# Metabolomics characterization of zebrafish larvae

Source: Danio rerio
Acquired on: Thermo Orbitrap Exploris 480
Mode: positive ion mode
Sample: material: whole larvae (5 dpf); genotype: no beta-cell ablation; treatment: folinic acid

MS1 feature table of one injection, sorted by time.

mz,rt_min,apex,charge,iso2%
215.070,1.08,1.2e5,-,-
135.102,1.09,2.3e5,-,-
322.186,1.09,1.0e5,1,-
360.311,1.09,8.3e4,1,-
112.051,1.10,1.3e5,-,-
708.513,1.10,1.1e5,1,12
85.076,1.12,4.8e5,-,-
152.057,1.12,4.3e5,1,-
98.071,1.12,2.4e5,-,-
146.064,1.12,2.0e5,-,-
99.055,1.12,9.5e4,-,-
501.359,1.12,9.0e4,-,-
315.253,1.12,7.6e4,1,-
175.090,1.13,1.7e5,1,-
479.346,1.15,7.2e4,1,-
136.062,1.16,6.1e5,-,-
118.086,1.18,5.4e5,-,-
774.601,1.18,2.2e5,1,-
523.372,1.18,7.2e4,2,-
85.076,1.20,3.0e5,-,-
786.601,1.20,9.7e4,1,-
174.128,1.24,1.7e5,1,-
158.096,1.27,2.5e5,1,-
820.585,1.27,9.4e4,-,-
800.617,1.27,9.3e4,-,-
230.140,1.27,7.6e4,-,-
98.071,1.31,5.9e5,-,-
124.087,1.31,4.3e5,-,-
85.076,1.31,4.0e5,-,-
111.055,1.32,7.2e4,-,-
165.051,1.37,1.5e5,-,-
181.029,1.37,7.6e4,-,-
202.180,1.44,8.0e4,-,-
186.058,1.46,7.3e4,-,-
89.107,1.47,1.8e5,-,-
118.086,1.51,6.4e5,-,-
85.076,1.52,7.4e5,-,-
103.087,1.52,1.1e5,-,-
145.097,1.52,7.1e4,-,-
83.060,1.53,1.1e5,-,-
